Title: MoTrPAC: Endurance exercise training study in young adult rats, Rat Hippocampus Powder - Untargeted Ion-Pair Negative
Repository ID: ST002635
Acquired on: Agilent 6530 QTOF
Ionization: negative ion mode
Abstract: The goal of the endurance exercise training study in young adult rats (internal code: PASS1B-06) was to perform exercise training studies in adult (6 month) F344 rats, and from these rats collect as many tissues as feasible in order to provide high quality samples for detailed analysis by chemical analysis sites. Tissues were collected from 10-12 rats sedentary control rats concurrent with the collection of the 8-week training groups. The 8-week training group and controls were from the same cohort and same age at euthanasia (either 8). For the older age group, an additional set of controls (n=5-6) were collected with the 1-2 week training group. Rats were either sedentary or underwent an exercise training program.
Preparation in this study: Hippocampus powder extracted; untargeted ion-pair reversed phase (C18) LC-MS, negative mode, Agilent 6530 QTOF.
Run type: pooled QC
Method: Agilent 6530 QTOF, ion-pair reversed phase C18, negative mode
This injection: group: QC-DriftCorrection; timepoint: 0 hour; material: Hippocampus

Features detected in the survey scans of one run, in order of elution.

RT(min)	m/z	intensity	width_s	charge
15.54	739.431	1.1e3	7	-
15.54	994.535	1.0e3	6	-
15.55	606.239	3.0e3	7	-
15.55	447.307	2.8e3	7	-
15.55	909.558	2.4e3	5	1
15.55	762.506	2.1e3	4	-
15.55	544.282	1.9e3	21	-
15.55	691.217	1.9e3	6	-
15.55	861.170	1.6e3	7	-
15.55	471.258	1.5e3	13	-
15.55	707.392	1.5e3	12	-
15.55	925.540	1.5e3	4	-
15.55	946.151	1.5e3	7	-
15.55	518.286	1.3e3	7	-
15.55	1031.126	1.3e3	7	-
15.55	929.499	1.1e3	6	-
15.57	485.144	4.5e3	7	-
15.57	549.242	3.9e3	8	1
15.57	796.438	3.7e3	6	1
15.57	799.410	3.5e3	5	1
15.57	558.261	3.4e3	5	-
15.57	558.165	2.7e3	9	-
15.57	487.139	2.2e3	6	-
15.57	640.170	1.7e3	9	-
15.57	883.539	1.7e3	7	-
15.57	881.418	1.6e3	5	-
15.57	643.144	1.6e3	5	-
15.57	1038.685	1.5e3	5	-
15.57	884.387	1.5e3	4	-
15.57	880.567	1.1e3	6	-
15.57	726.390	1.1e3	7	-
15.57	630.306	1.1e3	7	-
15.59	609.277	4.6e3	8	1
15.59	555.192	4.0e3	8	1
15.59	631.256	3.9e3	7	-
15.59	634.221	2.5e3	6	1
15.59	1040.654	2.4e3	4	1
15.59	716.236	2.4e3	6	-
15.59	637.195	2.1e3	7	-
15.59	546.284	2.0e3	6	-
15.59	793.461	1.6e3	7	-
15.59	971.865	1.6e3	11	1
15.59	782.569	1.6e3	6	1
15.59	886.194	1.4e3	6	-
15.59	801.216	1.4e3	6	-
15.59	971.169	1.3e3	4	-
15.59	1049.843	1.1e3	6	1
15.59	542.319	1.1e3	9	-
15.59	1056.149	1.0e3	6	-
15.59	682.390	1.0e3	10	-
15.60	390.268	3.7e3	7	1
15.60	511.304	3.6e3	6	1
15.60	541.327	1.9e3	10	-
15.60	339.205	1.6e3	9	-
15.62	873.502	2.3e3	6	-
15.62	609.352	1.6e3	14	-
15.62	812.582	1.4e3	6	1
15.62	520.313	1.3e3	11	-
15.62	868.558	1.2e3	20	-
15.64	931.677	1.6e3	5	1
15.64	407.258	1.5e3	6	-
15.64	494.329	1.5e3	16	-
15.64	883.616	1.2e3	14	-
15.65	925.605	3.8e3	6	1
15.65	947.587	3.4e3	8	1
15.65	1032.563	3.4e3	6	1
15.65	690.433	3.3e3	5	1
15.65	1117.543	3.0e3	6	1
15.65	494.299	2.9e3	113	1
15.65	629.280	2.6e3	6	-
15.65	525.242	2.0e3	6	-
15.65	595.322	1.6e3	6	-
15.65	650.371	1.5e3	12	-
15.65	983.646	1.3e3	7	-
15.65	656.318	1.2e3	11	-
15.67	663.458	3.9e3	5	1
15.67	609.520	3.9e3	5	1
15.67	568.358	3.2e3	11	-
15.67	764.522	2.9e3	6	1
15.67	774.566	2.7e3	6	1
15.67	528.217	2.6e3	7	1
15.67	800.576	1.9e3	12	1
15.67	531.191	1.5e3	7	-
15.67	907.676	1.5e3	4	-
15.67	772.435	1.4e3	4	-
15.67	1068.623	1.0e3	5	-
15.69	571.337	4.7e3	8	1
15.69	449.189	3.1e3	7	-
15.69	634.338	2.4e3	9	-
15.69	666.431	2.2e3	5	1
15.69	433.288	1.8e3	4	-
15.69	883.673	1.5e3	4	-
15.69	923.527	1.4e3	18	-
15.69	869.565	1.4e3	16	-
15.69	241.217	1.3e3	6	-
15.69	613.195	1.1e3	5	-
15.69	849.497	1.1e3	6	-
15.69	610.219	1.1e3	5	-
15.69	616.170	1.0e3	5	-
15.69	699.388	1.0e3	10	-
15.70	473.290	4.3e3	3	-
15.70	567.342	3.6e3	10	-
15.70	998.167	3.5e3	6	1
15.70	564.366	2.9e3	9	1
15.70	438.298	1.2e3	8	-
15.70	461.144	1.2e3	9	-
15.70	931.515	1.2e3	14	-
15.70	889.194	1.1e3	15	-
15.70	711.284	1.1e3	11	-
15.72	923.522	1.5e3	15	-
15.74	626.347	2.8e3	7	1
15.74	414.227	2.3e3	6	-
15.74	621.337	1.4e3	10	-
15.74	719.312	1.2e3	6	-
15.74	631.470	1.1e3	6	-
15.75	540.366	3.4e3	11	1
15.75	627.435	1.9e3	4	-
15.75	411.252	1.8e3	9	1
15.75	565.289	1.6e3	5	-
15.75	628.430	1.2e3	5	-
15.75	622.336	1.2e3	7	-
15.77	480.309	3.8e3	8	-
15.77	805.439	3.2e3	6	1
15.77	628.320	1.2e3	15	-
15.77	790.587	1.1e3	16	-
15.77	883.253	1.1e3	12	-
15.79	755.307	4.1e3	8	-
15.79	952.402	3.1e3	7	1
15.79	1010.239	2.3e3	9	-
15.79	267.233	1.6e3	7	-
15.79	798.275	1.3e3	8	-
15.80	415.307	3.9e3	6	1
15.80	390.310	1.4e3	16	-
15.80	965.533	1.1e3	26	1
15.80	896.491	9.8e2	30	-
15.82	907.530	1.9e3	19	-
15.82	491.323	1.4e3	22	-
15.82	771.447	1.0e3	11	1
15.82	947.522	9.8e2	31	1
15.82	963.530	9.7e2	11	-
15.82	598.354	9.7e2	15	-
15.84	905.514	1.0e3	26	-
15.85	566.382	3.2e3	8	1
15.85	1032.368	3.0e3	7	1
15.85	486.877	2.4e3	26	-
15.85	1038.017	2.1e3	13	-
15.85	554.007	1.2e3	23	-
15.85	496.310	1.1e3	11	-
15.87	569.358	4.5e3	10	1
15.87	698.424	1.4e3	9	-
15.87	824.291	1.3e3	6	-
15.87	729.647	1.1e3	6	-
15.87	949.537	1.1e3	17	-
15.87	402.298	1.0e3	33	-
15.89	712.440	2.5e3	8	1
15.89	433.332	1.3e3	5	-
15.89	112.986	1.3e3	19	-
15.90	701.399	2.3e3	10	-
15.90	610.373	1.7e3	12	-
15.90	878.503	1.2e3	8	-
15.90	695.349	1.1e3	10	1
15.90	904.551	1.1e3	21	-
15.90	410.162	1.1e3	49	-
15.90	680.418	1.0e3	10	-
15.92	596.357	2.3e3	13	1
15.92	390.226	2.0e3	5	-
15.92	283.264	1.7e3	14	-
15.92	898.507	1.4e3	15	-
15.94	552.352	3.4e3	8	-
15.94	715.416	3.3e3	10	1
15.94	744.287	1.3e3	5	-
15.95	1012.182	3.1e3	7	1
15.95	1075.153	2.9e3	6	1
15.95	1160.130	2.7e3	6	1
15.95	644.316	1.9e3	10	-
15.95	961.626	1.4e3	5	-
15.95	469.029	1.3e3	15	-
15.95	387.251	1.2e3	11	-
15.95	571.354	1.1e3	10	-
15.95	829.265	1.1e3	6	-
15.95	732.266	1.0e3	4	-
15.95	983.604	1.0e3	5	-
15.97	562.357	2.3e3	9	-
15.97	647.291	2.1e3	7	-
15.97	574.334	1.9e3	8	-
15.97	543.305	1.6e3	7	-
15.97	499.364	1.1e3	13	-
15.97	546.316	1.0e3	15	-
15.99	1088.649	3.4e3	6	1
15.99	1173.628	2.6e3	5	1
15.99	789.445	1.6e3	6	-
15.99	1051.517	1.2e3	14	-
16.00	508.340	3.4e3	7	-
16.00	749.358	2.9e3	9	1
16.00	1105.740	2.5e3	6	1
16.00	746.384	2.0e3	7	-
16.00	1190.716	1.4e3	5	1
16.00	834.528	1.2e3	16	1
16.00	919.310	1.0e3	10	-
16.02	568.360	2.0e3	11	-
16.02	143.992	1.7e3	15	-
16.02	611.525	1.6e3	5	-
16.02	922.289	1.4e3	9	-
16.02	828.611	1.2e3	8	1
16.02	974.589	1.0e3	10	-
16.04	752.332	3.3e3	10	1
16.04	586.221	1.8e3	8	-
16.04	439.141	1.5e3	7	-
16.04	834.337	1.4e3	10	1
16.04	924.868	1.3e3	8	-
16.04	674.168	1.2e3	6	-
16.05	504.216	4.5e3	8	1
16.05	501.243	3.6e3	8	1
16.05	583.469	3.4e3	4	-
16.05	507.191	2.8e3	8	-
16.05	700.436	2.6e3	5	1
16.05	697.460	2.6e3	5	-
16.05	945.577	2.5e3	7	1
16.05	437.144	2.5e3	7	-
16.05	837.310	2.1e3	12	1
16.05	506.326	2.1e3	8	-
16.05	948.551	1.8e3	9	-
16.05	589.194	1.8e3	6	-
16.05	588.363	1.7e3	14	-
16.05	1056.816	1.6e3	5	-
16.05	942.602	1.5e3	6	1
16.05	893.678	1.5e3	5	1
16.05	592.168	1.4e3	7	-
16.05	930.558	1.3e3	8	-
16.05	1030.555	1.2e3	5	-
16.05	1007.266	1.0e3	12	-
16.07	811.677	4.2e3	6	1
16.07	583.246	1.5e3	9	-
16.07	805.626	1.5e3	11	-
16.07	923.864	1.4e3	9	-
16.07	758.530	1.1e3	6	-
16.07	590.347	1.0e3	9	-
16.07	561.361	9.9e2	10	-
16.08	425.188	3.1e3	8	1
16.08	671.196	1.1e3	8	-
16.08	593.465	1.1e3	5	-
16.08	1182.198	1.0e3	23	-
16.08	934.586	1.0e3	4	-
16.10	866.302	1.4e3	9	-
16.10	1036.256	1.4e3	8	-
16.10	781.324	1.3e3	8	-
16.10	510.166	1.2e3	9	-
16.12	696.346	1.3e3	13	1
16.12	951.278	1.3e3	9	1
16.13	793.581	9.7e2	5	-
16.15	641.474	2.6e3	7	1
16.15	644.449	1.8e3	5	1
16.15	609.487	1.3e3	6	-
16.15	732.454	1.2e3	10	1
16.15	449.324	1.0e3	7	-
16.17	413.269	4.2e3	6	-
16.17	886.604	2.5e3	11	1
16.17	889.589	2.5e3	8	1
16.17	615.210	1.7e3	8	1
16.17	830.627	1.5e3	7	1
16.17	863.711	1.3e3	6	-
16.17	669.456	1.1e3	13	-
16.17	703.162	1.1e3	8	-
16.17	971.595	9.8e2	8	1
16.18	416.242	4.4e3	7	-
16.18	533.207	3.6e3	8	1
16.18	463.161	3.3e3	6	-
16.18	527.259	2.9e3	7	1
16.18	749.493	1.9e3	6	1
16.18	854.627	1.7e3	6	-
16.18	939.739	1.4e3	6	-
16.18	717.505	1.4e3	5	1
16.18	618.186	1.3e3	8	-
16.18	834.478	1.3e3	5	-
16.18	339.202	1.3e3	12	-
16.18	621.159	1.2e3	9	-
16.18	498.246	1.2e3	6	-
16.18	682.420	1.1e3	7	-
16.18	648.467	1.0e3	9	-
16.20	889.724	4.8e3	6	1
16.20	752.468	2.9e3	6	1
16.20	949.881	2.2e3	11	1
16.20	971.725	1.9e3	6	-
16.20	536.182	1.5e3	11	-
16.20	755.443	1.4e3	7	1
16.20	645.498	1.3e3	6	-
16.20	720.478	1.3e3	7	-
16.20	609.261	1.1e3	11	-
16.20	508.239	1.0e3	9	-
16.20	721.481	1.0e3	4	-
16.22	611.544	3.0e3	9	1
16.22	401.899	2.4e3	56	-
16.22	761.416	1.9e3	5	-
16.22	465.157	1.5e3	9	-
16.23	612.235	2.4e3	9	-
16.23	1026.199	1.9e3	6	-
16.23	1027.859	1.0e3	9	1
16.27	904.555	1.0e3	26	-
16.28	634.270	4.2e3	7	-
16.28	889.203	3.5e3	7	1
16.28	804.225	3.4e3	7	1
16.28	546.318	2.5e3	8	1
16.30	1059.157	2.9e3	5	1
16.30	974.180	2.8e3	8	1
16.30	1144.136	1.4e3	9	-
16.30	418.300	1.3e3	6	-
16.30	568.315	1.1e3	10	-
16.32	269.249	1.6e3	9	-
16.32	435.288	1.3e3	7	-
16.33	578.348	1.2e3	6	-
16.35	629.449	1.3e3	8	-
16.35	810.492	1.1e3	39	-
16.35	821.033	1.0e3	27	-
16.35	898.510	9.7e2	38	-
16.37	444.316	3.2e3	7	1
16.37	569.357	2.2e3	7	-
16.37	852.507	1.0e3	27	-
16.38	953.041	1.7e3	52	-
16.40	656.832	4.8e3	58	-
16.40	490.331	1.7e3	6	-
16.40	445.369	1.7e3	6	1
16.40	932.535	1.0e3	33	-
16.42	389.268	2.2e3	7	1
16.42	392.241	1.8e3	7	-
16.42	889.525	1.5e3	15	-
16.42	443.246	1.4e3	5	-
16.42	1049.014	1.4e3	7	2
16.43	794.585	1.0e3	7	-
16.45	913.582	1.4e3	10	1
16.45	826.491	1.2e3	38	-
16.47	467.287	1.9e3	8	-
16.47	599.369	1.6e3	11	1
16.47	931.529	1.4e3	67	-
16.47	888.565	1.2e3	8	-
16.47	913.568	1.0e3	8	-
16.47	556.981	1.0e3	48	-
16.47	781.081	1.0e3	43	-
16.48	861.507	2.2e3	8	1
16.50	890.524	1.2e3	19	-
16.52	1115.501	3.2e3	9	2
16.52	269.248	2.8e3	7	-
16.52	1094.015	2.1e3	9	2
16.52	351.252	1.8e3	5	-
16.52	354.227	1.4e3	4	-
16.52	491.322	1.2e3	29	-
16.52	1136.502	1.2e3	10	2
16.52	493.335	1.2e3	8	-
16.53	1083.026	3.9e3	9	2
16.55	1157.987	1.7e3	9	2
16.55	492.320	1.6e3	32	-
16.55	1040.214	1.1e3	6	-
16.55	938.582	9.9e2	5	-
16.57	527.310	1.2e3	10	-
16.58	963.548	1.0e3	24	-
16.60	571.371	1.5e3	8	-
16.60	459.329	1.3e3	10	-
16.60	729.592	1.1e3	23	-
16.60	882.513	1.0e3	38	-
16.60	736.055	9.9e2	26	-
16.62	295.265	1.4e3	7	-
16.62	748.484	1.1e3	12	-
16.63	572.310	1.3e3	6	-
16.65	881.516	9.8e2	19	-
16.67	1189.443	1.2e3	60	-
16.70	844.584	1.1e3	6	-
16.72	571.854	3.6e3	59	-
16.72	316.921	2.1e3	11	-
16.72	906.546	1.8e3	59	-
16.72	828.504	1.1e3	13	-
16.73	822.569	3.9e3	9	-
16.73	417.323	2.9e3	7	-
16.73	907.537	2.8e3	15	1
16.73	835.516	1.2e3	9	1
16.73	651.404	1.0e3	7	-
16.75	544.281	2.0e3	78	-
16.75	904.554	1.3e3	21	-
16.75	963.495	1.2e3	19	-
16.75	826.590	1.1e3	14	-
16.77	849.534	3.8e3	41	-
16.77	551.359	3.5e3	7	1
16.77	636.337	1.7e3	5	-
16.77	494.330	1.6e3	19	-
16.77	891.536	1.6e3	19	1
16.77	879.520	1.4e3	22	-
16.77	880.516	1.4e3	30	-
16.77	143.991	1.3e3	19	-
16.77	496.305	1.1e3	20	-
16.77	1132.491	9.9e2	35	-
16.77	415.322	9.7e2	8	-
16.78	614.355	4.4e3	6	1
16.80	819.587	2.9e3	21	-
16.80	458.331	2.4e3	6	-
16.80	852.502	1.4e3	23	-
16.80	873.566	1.2e3	16	-
16.82	878.516	2.6e3	57	-
16.82	850.537	1.9e3	44	-
16.82	933.545	1.4e3	45	-
16.82	901.589	1.2e3	19	-
16.83	812.587	1.5e3	19	-
16.85	1045.504	2.2e3	36	-
